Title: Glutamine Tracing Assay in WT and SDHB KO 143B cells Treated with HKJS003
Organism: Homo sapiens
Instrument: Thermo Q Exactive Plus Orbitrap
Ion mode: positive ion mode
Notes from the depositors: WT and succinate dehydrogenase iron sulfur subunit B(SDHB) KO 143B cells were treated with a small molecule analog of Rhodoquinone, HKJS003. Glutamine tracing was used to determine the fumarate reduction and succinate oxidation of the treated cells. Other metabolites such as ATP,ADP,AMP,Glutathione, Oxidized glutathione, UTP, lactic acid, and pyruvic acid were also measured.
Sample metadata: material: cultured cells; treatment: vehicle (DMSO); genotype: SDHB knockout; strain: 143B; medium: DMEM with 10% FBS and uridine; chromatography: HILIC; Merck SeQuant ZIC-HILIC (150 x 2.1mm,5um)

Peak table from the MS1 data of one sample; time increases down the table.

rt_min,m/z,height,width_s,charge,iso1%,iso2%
3.06,161.071,1.2e5,13,-,-,-
3.06,263.082,7.6e4,29,-,-,-
3.06,147.055,3.2e4,18,-,-,-
3.06,532.412,3.2e4,22,-,-,-
3.06,251.201,2.9e4,99,-,-,-
3.06,509.185,2.7e4,7,-,-,-
3.06,198.113,2.6e4,19,-,-,-
3.06,502.374,2.5e4,45,-,-,-
3.08,299.094,2.7e5,18,-,-,-
3.08,283.122,8.3e4,35,-,-,-
3.08,130.154,5.3e4,39,-,-,-
3.08,908.259,3.0e4,12,-,-,-
3.08,185.129,2.4e4,9,-,-,-
3.11,284.331,1.3e5,35,1,25,-
3.11,171.186,6.0e4,45,-,-,-
3.11,114.055,2.6e4,13,-,-,-
3.13,181.108,4.4e5,18,1,10,-
3.13,301.088,3.3e5,20,-,-,-
3.13,302.085,1.3e5,19,-,-,-
3.13,178.114,6.2e4,54,-,-,-
3.13,137.059,4.4e4,28,-,-,-
3.13,221.074,3.8e4,76,-,-,-
3.13,265.129,3.4e4,13,-,-,-
3.13,178.133,2.9e4,15,-,-,-
3.16,512.416,3.6e4,134,-,-,-
3.16,138.055,3.6e4,55,-,-,-
3.16,139.053,3.1e4,18,-,-,-
3.16,358.234,2.5e4,10,-,-,-
3.18,234.185,3.3e4,73,-,-,-
3.18,236.165,3.1e4,28,-,-,-
3.21,483.409,3.4e4,63,-,-,-
3.21,181.122,3.3e4,118,-,-,-
3.21,680.481,3.2e4,31,-,-,-
3.21,392.287,2.7e4,7,-,-,-
3.21,256.176,2.4e4,16,-,-,-
3.23,146.060,2.3e5,13,-,-,-
3.23,144.066,1.1e5,36,-,-,-
3.23,244.264,9.9e4,54,-,-,-
3.23,289.274,3.9e4,135,-,-,-
3.23,260.186,3.8e4,42,-,-,-
3.23,123.050,3.6e4,6,-,-,-
3.23,152.017,3.3e4,67,-,-,-
3.23,314.269,3.0e4,16,-,-,-
3.23,91.095,2.4e4,16,-,-,-
3.25,428.276,8.8e4,106,-,-,-
3.25,192.069,8.5e4,31,-,-,-
3.25,118.091,4.0e4,28,-,-,-
3.25,123.060,3.9e4,10,-,-,-
3.25,84.064,2.9e4,32,-,-,-
3.25,140.127,2.5e4,13,-,-,-
3.25,175.090,2.4e4,22,-,-,-
3.28,133.064,3.8e4,47,-,-,-
3.28,206.154,3.7e4,38,-,-,-
3.28,94.046,3.1e4,38,-,-,-
3.28,186.222,2.7e4,16,-,-,-
3.28,200.165,2.5e4,10,-,-,-
3.28,204.087,2.5e4,20,-,-,-
3.30,355.063,1.4e5,15,-,-,-
3.30,120.048,7.4e4,15,-,-,-
3.30,399.027,4.5e4,13,-,-,-
3.30,235.119,3.5e4,16,-,-,-
3.30,205.086,3.3e4,9,-,-,-
3.30,165.102,3.1e4,7,-,-,-
3.30,143.118,3.0e4,31,-,-,-
3.33,124.053,8.0e4,12,-,-,-
3.33,439.382,4.0e4,128,-,-,-
3.33,284.295,3.1e4,31,-,-,-
3.33,161.096,2.9e4,16,-,-,-
3.35,237.135,1.1e5,15,-,-,-
3.35,167.085,6.4e4,7,-,-,-
3.35,264.125,4.9e4,140,-,-,-
3.35,119.061,4.5e4,15,-,-,-
3.35,190.032,4.2e4,125,-,-,-
3.35,538.389,3.2e4,13,-,-,-
3.35,186.149,3.1e4,17,-,-,-
3.35,494.566,3.1e4,63,-,-,-
3.35,167.118,2.6e4,17,-,-,-
3.38,97.040,1.2e5,13,-,-,-
3.38,164.082,4.2e4,15,-,-,-
3.38,576.466,3.7e4,119,-,-,-
3.38,153.066,3.6e4,10,-,-,-
3.38,120.066,2.9e4,44,-,-,-
3.40,168.090,1.7e5,13,-,-,-
3.40,150.058,4.4e4,39,-,-,-
3.40,140.068,3.4e4,29,-,-,-
3.40,251.185,2.9e4,44,-,-,-
3.40,571.461,2.7e4,22,-,-,-
3.40,184.133,2.7e4,25,-,-,-
3.40,137.082,2.7e4,41,-,-,-
3.40,163.098,2.6e4,12,-,-,-
3.42,148.043,2.6e5,20,-,-,-
3.42,170.093,1.4e5,19,-,-,-
3.42,119.086,4.8e4,101,-,-,-
3.42,235.080,4.2e4,74,-,-,-
3.42,186.004,3.4e4,114,-,-,-
3.42,236.165,3.1e4,22,-,-,-
3.42,150.128,3.0e4,28,-,-,-
3.42,166.123,2.9e4,23,-,-,-
3.42,178.109,2.4e4,15,-,-,-
3.42,772.585,2.2e4,7,-,-,-
